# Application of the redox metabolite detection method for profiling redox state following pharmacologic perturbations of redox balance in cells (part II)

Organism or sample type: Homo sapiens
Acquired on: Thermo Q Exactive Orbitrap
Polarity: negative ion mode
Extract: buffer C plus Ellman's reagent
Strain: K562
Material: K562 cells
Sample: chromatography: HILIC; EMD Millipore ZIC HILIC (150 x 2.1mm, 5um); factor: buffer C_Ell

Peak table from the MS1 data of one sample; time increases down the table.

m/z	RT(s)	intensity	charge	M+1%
198.918	639	4.1e5	-	-
174.947	639	3.7e5	-	-
412.871	639	2.7e5	1	17
280.036	639	2.5e5	-	-
118.952	639	2.4e5	-	-
103.004	639	1.6e5	-	-
261.027	639	1.5e5	-	-
573.969	639	1.4e5	-	-
473.081	639	1.2e5	1	8
322.045	639	1.0e5	-	-
316.869	639	8.6e4	-	-
245.007	639	6.4e4	-	-
576.900	639	6.3e4	-	-
326.188	639	6.3e4	-	-
194.997	639	6.1e4	-	-
475.990	641	2.2e5	-	-
374.997	641	6.3e4	-	-
390.901	642	8.7e5	-	-
196.951	642	7.4e5	-	-
610.803	642	4.6e5	1	8
510.861	642	4.1e5	-	-
488.878	642	2.8e5	-	-
534.805	642	2.6e5	-	-
220.179	642	2.6e5	-	-
526.824	642	2.3e5	-	-
436.829	642	2.0e5	-	-
401.016	642	1.7e5	-	-
502.952	642	1.6e5	1	44
586.856	642	1.6e5	-	-
476.959	642	1.6e5	-	-
478.923	642	1.5e5	-	-
608.838	642	1.4e5	-	-
428.847	642	1.2e5	-	-
241.012	642	1.2e5	-	-
219.063	642	8.9e4	-	-
654.767	642	7.7e4	-	-
646.787	642	7.5e4	-	-
270.986	642	7.2e4	-	-
698.909	642	6.6e4	-	-
236.037	642	6.6e4	-	-
260.026	644	3.4e5	-	-
194.937	644	3.4e5	-	-
308.058	644	1.3e5	-	-
378.982	644	1.0e5	-	-
632.785	644	9.5e4	-	-
330.880	644	9.3e4	-	-
396.961	644	9.2e4	-	-
296.895	644	8.3e4	-	-
269.027	644	7.1e4	-	-
431.037	644	6.2e4	-	-
319.037	646	4.5e5	1	9
133.008	646	3.8e5	-	-
532.843	646	3.4e5	-	-
96.966	646	3.3e5	-	-
434.865	646	2.7e5	-	-
96.960	646	2.7e5	-	-
246.073	646	2.1e5	-	-
230.991	646	1.9e5	-	-
624.804	646	1.8e5	-	-
454.977	646	1.3e5	-	-
132.974	646	1.2e5	-	-
121.041	646	1.1e5	-	-
414.887	646	8.5e4	-	-
267.971	646	7.1e4	-	-
428.859	646	6.2e4	-	-
364.945	647	1.6e5	-	-
276.980	647	6.1e4	-	-
89.024	648	1.1e6	-	-
71.014	648	8.8e5	-	-
274.026	648	5.0e5	1	16
238.012	648	4.2e5	1	10
349.023	648	3.5e5	1	16
72.993	648	3.1e5	-	-
194.957	648	2.5e5	-	-
319.012	648	2.2e5	-	-
387.118	648	2.1e5	1	28
398.887	648	2.0e5	-	-
294.928	648	1.8e5	-	-
154.062	648	1.8e5	-	-
195.951	648	1.6e5	-	-
314.994	648	1.6e5	-	-
574.937	648	1.3e5	-	-
252.973	648	1.2e5	-	-
335.990	648	1.0e5	-	-
238.977	648	9.2e4	-	-
395.028	648	8.6e4	-	-
348.026	648	7.4e4	-	-
476.049	648	6.9e4	-	-
265.148	648	5.9e4	-	-
377.013	649	2.7e5	1	32
177.004	650	5.5e5	-	-
299.015	650	5.3e5	1	3
133.019	650	5.3e5	-	-
141.020	650	3.8e5	-	-
179.063	650	3.7e5	-	-
338.990	650	2.7e5	-	-
290.982	650	2.6e5	-	-
159.030	650	2.5e5	-	-
170.997	650	2.4e5	-	-
112.988	650	2.4e5	-	-
179.046	650	1.9e5	-	-
226.013	650	1.5e5	-	-
365.054	650	1.4e5	-	-
403.557	650	1.3e5	2	81
133.030	650	1.2e5	-	-
239.060	650	9.6e4	-	-
482.988	650	8.3e4	-	-
519.053	650	7.7e4	-	-
312.978	650	7.3e4	-	-
393.013	650	6.9e4	-	-
313.997	650	6.7e4	-	-
220.147	650	6.5e4	-	-
317.033	650	6.4e4	-	-
309.102	650	6.3e4	-	-
282.252	650	6.3e4	-	-
366.069	650	6.2e4	-	-
496.864	650	6.1e4	-	-
325.185	651	2.6e5	1	27
379.029	651	1.2e5	-	-
285.019	651	8.7e4	-	-
273.002	652	6.8e5	-	-
723.915	652	6.0e5	-	-
125.025	652	6.0e5	-	-
254.913	652	4.7e5	-	-
359.120	652	4.7e5	1	13
96.960	652	3.6e5	-	-
201.038	652	3.0e5	-	-
421.227	652	2.9e5	1	21
361.018	652	2.3e5	1	19
353.508	652	2.2e5	-	-
193.036	652	2.2e5	-	-
285.997	652	2.1e5	-	-
492.943	652	1.9e5	-	-
409.147	652	1.8e5	1	34
467.045	652	1.7e5	-	-
429.021	652	1.6e5	-	-
345.024	652	1.5e5	-	-
370.979	652	1.4e5	-	-
351.038	652	1.3e5	-	-
199.001	652	1.3e5	-	-
725.915	652	1.2e5	-	-
215.033	652	1.2e5	-	-
347.003	652	1.1e5	-	-
435.056	652	1.1e5	-	-
136.950	652	1.0e5	-	-
323.063	652	1.0e5	-	-
682.918	652	1.0e5	-	-
254.698	652	9.9e4	-	-
358.126	652	9.3e4	-	-
308.992	652	9.2e4	-	-
225.062	652	9.0e4	-	-
361.453	652	8.7e4	-	-
241.217	652	8.3e4	-	-
88.040	652	8.3e4	-	-
496.934	652	8.0e4	-	-
437.035	652	7.0e4	-	-
320.068	652	6.6e4	-	-
303.013	652	6.4e4	-	-
350.042	652	5.8e4	-	-
342.523	654	4.2e5	-	-
235.014	654	2.8e5	-	-
395.064	654	2.4e5	-	-
339.201	654	1.5e5	-	-
264.952	654	9.4e4	-	-
388.014	654	7.0e4	-	-
275.041	654	6.3e4	-	-
459.032	654	6.0e4	-	-
394.966	655	8.0e5	1	19
445.054	655	7.3e5	1	7
312.464	655	5.5e5	2	23
334.880	655	4.5e5	-	-
264.474	655	4.1e5	-	-
708.026	655	4.0e5	1	40
179.050	655	3.2e5	-	-
252.491	655	3.0e5	-	-
311.169	655	2.7e5	1	19
80.965	655	2.6e5	-	-
321.064	655	2.5e5	-	-
236.903	655	2.3e5	-	-
397.080	655	2.0e5	-	-
423.162	655	1.9e5	-	-
219.036	655	1.8e5	-	-
177.041	655	1.7e5	-	-
84.009	655	1.6e5	-	-
110.025	655	1.5e5	-	-
121.041	655	1.2e5	-	-
379.070	655	1.2e5	-	-
351.058	655	1.1e5	-	-
270.986	655	1.1e5	-	-
382.551	655	1.0e5	-	-
398.957	655	1.0e5	-	-
437.178	655	1.0e5	-	-
321.047	655	9.9e4	-	-
250.145	655	9.9e4	-	-
385.063	655	9.9e4	-	-
131.035	655	9.8e4	-	-
168.013	655	9.8e4	-	-
314.980	655	9.2e4	-	-
143.035	655	8.8e4	-	-
239.077	655	8.6e4	-	-
